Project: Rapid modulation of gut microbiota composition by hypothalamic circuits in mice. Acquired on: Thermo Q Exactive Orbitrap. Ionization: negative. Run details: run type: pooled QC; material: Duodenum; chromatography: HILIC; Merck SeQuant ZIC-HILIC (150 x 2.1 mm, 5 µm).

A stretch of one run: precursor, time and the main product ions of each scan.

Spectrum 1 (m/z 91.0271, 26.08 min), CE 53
m/z       abundance
===================
57.9262   82
59.4178   81
72.9786   92
86.5196   100

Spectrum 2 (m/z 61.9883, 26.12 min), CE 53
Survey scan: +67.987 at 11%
m/z       abundance
===================
61.9884   100

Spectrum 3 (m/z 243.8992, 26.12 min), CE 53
m/z       abundance
===================
61.9883   100
89.9265   3
91.9916   3
103.9217  3
243.8991  3

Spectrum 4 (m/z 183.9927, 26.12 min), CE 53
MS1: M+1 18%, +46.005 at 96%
m/z       abundance
===================
57.9757   6
68.9958   100
69.9992   44
84.9401   4
91.9901   6
106.9147  4
112.9870  7
113.9904  18

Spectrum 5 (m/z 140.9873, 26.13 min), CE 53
m/z       abundance
===================
68.9751   80
75.3059   98
84.0419   91
100.0055  100
118.4233  99
119.2006  92
119.3296  97

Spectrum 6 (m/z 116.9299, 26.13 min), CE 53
m/z       abundance
===================
71.9919   15
73.0298   68
91.9905   23
99.9268   100
116.9302  49

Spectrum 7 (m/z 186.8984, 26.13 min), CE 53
m/z       abundance
===================
61.9884   100
91.9920   4
106.0361  3
122.8956  42
137.1045  3
159.8789  3
186.8985  5

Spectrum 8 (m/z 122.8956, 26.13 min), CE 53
m/z       abundance
===================
60.3987   63
60.7093   71
77.0865   74
77.8537   68
114.3561  77
122.8960  100

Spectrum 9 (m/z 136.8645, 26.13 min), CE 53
m/z       abundance
===================
91.9911   44
92.9210   17
93.0355   27
106.8864  14
136.8640  100

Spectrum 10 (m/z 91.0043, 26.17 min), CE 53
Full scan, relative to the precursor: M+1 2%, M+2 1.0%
m/z       abundance
===================
57.2290   99
64.4820   90
66.0270   100
81.1223   90
88.2664   94

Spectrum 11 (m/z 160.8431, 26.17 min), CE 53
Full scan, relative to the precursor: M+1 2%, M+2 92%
m/z       abundance
===================
53.8762   1
59.4278   1
59.5884   1
62.2004   1
68.4387   1
71.3273   1
91.9904   2
129.2839  1
160.8435  100

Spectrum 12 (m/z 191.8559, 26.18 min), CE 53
m/z       abundance
===================
61.9883   100
63.9926   3
67.9604   2
145.8636  63
163.8743  43
188.1449  4
191.8559  6

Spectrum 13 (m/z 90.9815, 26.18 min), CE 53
m/z       abundance
===================
52.7314   49
65.1764   69
72.9935   100
75.5827   54
84.0514   61

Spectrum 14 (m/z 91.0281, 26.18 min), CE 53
m/z       abundance
===================
54.7250   91
55.6643   88
60.2275   82
62.7404   100
69.1826   90
82.3214   98

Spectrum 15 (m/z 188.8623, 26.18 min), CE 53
m/z       abundance
===================
61.9884   100
62.9857   7
69.9562   5
124.8927  26
142.8698  29
143.8663  7
160.8810  16

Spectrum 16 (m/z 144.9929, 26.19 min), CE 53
m/z       abundance
===================
64.0213   49
80.0451   51
80.9964   100
116.0195  58

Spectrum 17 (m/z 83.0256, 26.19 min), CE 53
m/z       abundance
===================
51.1698   10
62.4772   11
83.0256   100

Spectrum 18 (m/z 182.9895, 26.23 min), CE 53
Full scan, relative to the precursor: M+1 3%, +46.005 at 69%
m/z       abundance
===================
68.9959   100
112.9871  28

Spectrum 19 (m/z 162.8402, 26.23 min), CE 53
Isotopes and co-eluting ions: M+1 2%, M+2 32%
m/z       abundance
===================
61.9882   13
91.9912   2
162.8405  100

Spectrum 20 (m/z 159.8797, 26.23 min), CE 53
m/z       abundance
===================
61.9883   71
91.9899   6
141.8695  100
159.8797  60

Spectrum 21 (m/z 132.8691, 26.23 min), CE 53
m/z       abundance
===================
68.9958   63
71.0141   15
85.0033   5
91.9921   8
112.9872  9
115.0051  15
132.8694  100

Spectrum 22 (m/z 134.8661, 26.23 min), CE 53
m/z       abundance
===================
65.0145   13
66.0098   5
89.0250   9
92.0263   16
133.0962  6
134.8668  100

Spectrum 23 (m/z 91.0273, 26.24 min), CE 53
m/z       abundance
===================
53.4085   75
62.1089   77
84.5794   100

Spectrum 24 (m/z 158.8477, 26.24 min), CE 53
m/z       abundance
===================
51.0306   16
63.0348   14
68.9957   35
91.9912   27
151.8106  20
158.8485  100

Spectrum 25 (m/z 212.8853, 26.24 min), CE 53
m/z       abundance
===================
61.9884   78
91.0494   6
91.9935   7
120.9004  100
184.9039  14

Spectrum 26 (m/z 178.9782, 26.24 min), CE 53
m/z       abundance
===================
54.1277   12
57.5694   14
69.0312   15
77.5679   13
84.9913   100
91.9892   18
98.6633   16

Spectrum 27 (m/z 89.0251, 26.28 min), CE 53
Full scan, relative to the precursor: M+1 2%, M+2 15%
m/z       abundance
===================
55.7838   3
74.7876   3
77.8727   3
82.5228   3
89.0252   100

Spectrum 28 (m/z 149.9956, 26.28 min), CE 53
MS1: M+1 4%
m/z       abundance
===================
50.1431   37
54.5813   41
58.9772   39
85.7691   40
106.0060  82
142.3910  48
149.9959  100

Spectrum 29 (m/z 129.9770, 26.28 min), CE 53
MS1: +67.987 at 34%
m/z       abundance
===================
61.9884   100
91.9908   3
127.9627  2

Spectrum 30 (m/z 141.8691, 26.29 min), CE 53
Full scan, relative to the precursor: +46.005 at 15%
m/z       abundance
===================
91.9917   100
96.0444   41
133.0306  46
141.8696  98

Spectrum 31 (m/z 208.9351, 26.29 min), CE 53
m/z       abundance
===================
51.1431   68
55.7448   72
68.9963   100
78.1271   81
88.7550   85
109.6022  85
144.7322  81
149.2975  90
165.5018  87

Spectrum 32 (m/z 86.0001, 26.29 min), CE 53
m/z       abundance
===================
50.3658   14
51.3174   12
86.0001   100

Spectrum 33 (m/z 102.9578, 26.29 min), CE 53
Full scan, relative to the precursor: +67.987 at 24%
m/z       abundance
===================
54.9913   88
57.0345   90
59.0136   92
61.9882   100

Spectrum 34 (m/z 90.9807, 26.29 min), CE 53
m/z       abundance
===================
57.6906   100
69.9850   86
76.1184   87
79.6806   79
79.7717   83

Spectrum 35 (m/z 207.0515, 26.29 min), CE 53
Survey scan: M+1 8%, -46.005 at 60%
m/z       abundance
===================
52.8956   20
61.9884   100
73.0297   47
161.7968  26

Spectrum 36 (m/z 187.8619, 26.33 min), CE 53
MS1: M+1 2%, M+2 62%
m/z       abundance
===================
61.9883   100
141.8695  66
159.8801  45
187.8621  7

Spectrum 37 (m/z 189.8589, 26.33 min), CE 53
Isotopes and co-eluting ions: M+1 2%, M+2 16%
m/z       abundance
===================
61.9883   100
63.9926   1
143.8665  70
161.8771  47
189.8593  8

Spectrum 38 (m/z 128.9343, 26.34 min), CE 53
m/z       abundance
===================
61.9884   15
72.8750   9
84.9437   100
91.9913   24

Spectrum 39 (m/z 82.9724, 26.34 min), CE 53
m/z       abundance
===================
52.2858   100
72.6990   100

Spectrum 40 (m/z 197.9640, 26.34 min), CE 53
m/z       abundance
===================
52.0444   3
61.9883   100
68.9958   8
103.9778  5
134.8450  4
141.9143  4
185.7873  4

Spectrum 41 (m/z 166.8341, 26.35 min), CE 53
m/z       abundance
===================
68.9958   100
87.9820   23
128.0514  21
166.8351  64

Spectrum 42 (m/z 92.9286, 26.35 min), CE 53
m/z       abundance
===================
65.0146   100
74.0116   47
92.9288   80

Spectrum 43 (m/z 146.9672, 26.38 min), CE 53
m/z       abundance
===================
61.9884   100

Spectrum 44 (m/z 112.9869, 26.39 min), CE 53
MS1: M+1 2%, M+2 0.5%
m/z       abundance
===================
68.9958   100
112.9871  4

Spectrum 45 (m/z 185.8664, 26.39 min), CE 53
m/z       abundance
===================
61.9884   100
68.9387   4
139.8740  59
157.8849  44
185.8675  8

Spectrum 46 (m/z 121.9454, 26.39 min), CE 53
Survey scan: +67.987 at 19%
m/z       abundance
===================
61.9884   100
84.0463   4
91.9902   9
94.0311   5

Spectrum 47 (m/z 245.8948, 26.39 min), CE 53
m/z       abundance
===================
61.9883   100
68.9958   2

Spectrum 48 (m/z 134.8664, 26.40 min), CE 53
m/z       abundance
===================
65.0147   9
66.0100   5
72.0948   5
89.0253   8
91.9927   13
92.0264   16
134.8667  100

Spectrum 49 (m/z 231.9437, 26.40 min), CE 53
m/z       abundance
===================
61.9884   100
63.9043   4
91.9930   4
99.9270   18
205.8650  6

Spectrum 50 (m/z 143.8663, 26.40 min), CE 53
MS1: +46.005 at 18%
m/z       abundance
===================
75.1460   67
91.3346   59
91.9928   100
110.8180  51
111.7309  54
143.8668  61

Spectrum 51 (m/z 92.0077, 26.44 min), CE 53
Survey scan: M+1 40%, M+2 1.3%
m/z       abundance
===================
58.2871   91
62.4623   88
67.1826   80
67.1862   79
67.4781   98
70.1684   100
86.2342   82

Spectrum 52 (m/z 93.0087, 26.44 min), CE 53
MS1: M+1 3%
m/z       abundance
===================
50.9217   33
65.0147   40
80.0170   39
93.0103   100

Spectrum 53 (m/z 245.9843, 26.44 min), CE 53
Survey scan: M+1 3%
m/z       abundance
===================
61.9883   100
68.9958   1

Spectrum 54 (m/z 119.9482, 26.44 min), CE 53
m/z       abundance
===================
61.9883   100
80.8272   1

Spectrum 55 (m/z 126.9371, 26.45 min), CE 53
m/z       abundance
===================
61.9772   5
63.0344   5
82.9466   100

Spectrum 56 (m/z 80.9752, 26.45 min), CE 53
m/z       abundance
===================
50.5891   100
56.8642   90
62.4115   96
73.4945   92

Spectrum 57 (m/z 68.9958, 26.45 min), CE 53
m/z       abundance
===================
62.6703   100

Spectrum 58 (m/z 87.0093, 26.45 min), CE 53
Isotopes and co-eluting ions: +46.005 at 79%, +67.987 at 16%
m/z       abundance
===================
51.6450   65
59.4386   71
70.4463   77
75.4236   73
75.8666   66
78.9496   74
79.9745   72
87.0094   100

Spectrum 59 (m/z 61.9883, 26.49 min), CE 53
m/z       abundance
===================
61.9883   100

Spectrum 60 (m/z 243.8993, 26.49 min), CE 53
m/z       abundance
===================
61.9883   100
89.9266   4
91.9935   2
99.9778   1
118.1074  1
155.8804  1
163.9155  2
197.9083  2
243.8999  3

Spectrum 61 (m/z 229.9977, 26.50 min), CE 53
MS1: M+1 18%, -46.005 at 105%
m/z       abundance
===================
61.9883   8
68.9958   100
69.9992   37
112.9872  15
113.9903  12
183.9934  7
193.9574  4

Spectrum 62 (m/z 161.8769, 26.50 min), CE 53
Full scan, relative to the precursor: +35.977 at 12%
m/z       abundance
===================
61.9884   24
75.9887   11
91.9884   15
91.9941   18
134.1158  11
143.8664  100
161.8772  76

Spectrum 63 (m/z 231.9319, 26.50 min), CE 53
m/z       abundance
===================
61.9883   100
82.0308   4
87.0641   4
99.9269   19
115.9220  5
120.0752  4

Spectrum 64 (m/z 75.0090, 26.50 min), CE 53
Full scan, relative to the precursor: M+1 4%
m/z       abundance
===================
56.7073   7
72.9934   8
75.0090   100

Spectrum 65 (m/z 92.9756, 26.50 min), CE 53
m/z       abundance
===================
53.8729   38
65.0145   100
70.3860   33
71.6192   32
73.8334   37

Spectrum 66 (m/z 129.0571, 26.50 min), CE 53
m/z       abundance
===================
63.3718   10
68.2537   10
84.9438   100
91.9924   15
106.2363  9

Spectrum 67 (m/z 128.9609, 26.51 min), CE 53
m/z       abundance
===================
62.3976   8
69.5048   9
79.6805   8
79.7508   8
84.9436   100

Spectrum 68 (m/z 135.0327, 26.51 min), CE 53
m/z       abundance
===================
57.9571   31
65.0147   42
85.9159   37
92.0264   100
97.9787   34
135.0328  87

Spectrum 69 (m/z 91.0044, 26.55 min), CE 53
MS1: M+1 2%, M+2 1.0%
m/z       abundance
===================
51.4035   79
54.5055   71
66.8946   79
66.9658   81
80.3548   100

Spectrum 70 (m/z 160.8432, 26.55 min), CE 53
m/z       abundance
===================
69.0330   1
74.6707   1
91.9896   2
128.3564  1
141.6692  1
160.8434  100

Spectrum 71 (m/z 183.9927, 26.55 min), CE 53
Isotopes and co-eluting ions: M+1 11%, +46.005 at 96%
m/z       abundance
===================
57.9756   6
58.9380   4
60.9398   3
68.9959   100
69.9992   48
93.8610   5
112.9870  13
113.9904  17
133.1431  4
137.9066  7
170.1773  4

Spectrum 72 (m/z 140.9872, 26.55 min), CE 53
m/z       abundance
===================
66.0898   64
68.9957   55
91.9892   100
91.9940   77

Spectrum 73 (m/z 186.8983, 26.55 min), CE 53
m/z       abundance
===================
61.9883   100
65.7026   3
122.8955  38
153.2415  3
169.6856  4
186.8990  7

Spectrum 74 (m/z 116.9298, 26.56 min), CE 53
m/z       abundance
===================
73.0297   44
99.9266   100
108.9279  12
116.9300  47

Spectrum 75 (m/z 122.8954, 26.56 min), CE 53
m/z       abundance
===================
84.9490   42
91.9919   100
93.9331   49
122.8955  58

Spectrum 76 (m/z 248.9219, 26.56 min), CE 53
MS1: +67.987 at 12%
m/z       abundance
===================
61.9886   22
91.9891   48
92.9212   34
99.9268   100
213.0628  19

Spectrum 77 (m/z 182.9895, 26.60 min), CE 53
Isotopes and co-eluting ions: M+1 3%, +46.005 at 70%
m/z       abundance
===================
68.9958   100
112.9871  28

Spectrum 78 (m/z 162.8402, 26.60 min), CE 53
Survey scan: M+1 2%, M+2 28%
m/z       abundance
===================
55.2569   1
61.9883   17
92.2260   1
126.2777  1
129.4510  1
162.8405  100

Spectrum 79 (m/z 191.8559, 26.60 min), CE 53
m/z       abundance
===================
61.9883   100
63.9925   7
66.9377   3
73.0427   3
145.8637  57
161.8764  3
163.8741  37
191.8565  7

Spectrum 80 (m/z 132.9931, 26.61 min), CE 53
m/z       abundance
===================
68.9958   100
71.0142   22
112.9872  18
115.0051  22

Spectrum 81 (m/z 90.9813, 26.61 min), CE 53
m/z       abundance
===================
54.1549   98
64.2602   91
79.6605   100

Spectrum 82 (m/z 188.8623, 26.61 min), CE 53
m/z       abundance
===================
51.9972   5
61.9883   100
62.9853   6
70.9443   5
87.9263   5
91.9899   8
98.1082   7
124.8925  22
142.8699  21
160.8807  12
171.8734  6

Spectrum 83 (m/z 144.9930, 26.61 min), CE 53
m/z       abundance
===================
80.0128   44
80.9961   100
91.9880   45
91.9932   50

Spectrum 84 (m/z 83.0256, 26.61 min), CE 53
m/z       abundance
===================
59.8479   11
73.7725   12
83.0257   100

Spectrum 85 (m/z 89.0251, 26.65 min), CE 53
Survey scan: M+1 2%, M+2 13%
m/z       abundance
===================
50.8521   3
62.9483   3
65.1989   3
67.2005   3
71.0142   4
89.0251   100

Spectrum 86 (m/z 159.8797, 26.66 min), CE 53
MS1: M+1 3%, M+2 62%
m/z       abundance
===================
61.9882   93
93.0517   6
141.8696  100
159.8799  78

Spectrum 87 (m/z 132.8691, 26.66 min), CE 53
m/z       abundance
===================
55.9103   5
68.9958   67
71.0140   11
79.9249   5
91.9912   10
112.9870  9
115.0050  13
132.8692  100

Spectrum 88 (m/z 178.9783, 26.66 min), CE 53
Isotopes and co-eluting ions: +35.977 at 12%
m/z       abundance
===================
61.9149   11
64.2207   11
67.1441   11
72.4953   11
72.6039   10
84.9913   100

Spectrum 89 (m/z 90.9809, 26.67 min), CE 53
m/z       abundance
===================
53.7807   76
53.9814   71
61.9065   73
77.6579   94
83.4417   100

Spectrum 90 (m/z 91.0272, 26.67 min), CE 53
m/z       abundance
===================
53.1065   98
64.3080   100
65.8185   98
81.9578   99

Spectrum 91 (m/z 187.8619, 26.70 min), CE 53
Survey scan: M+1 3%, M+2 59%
m/z       abundance
===================
61.9883   100
141.8695  67
159.8800  46
187.8621  8
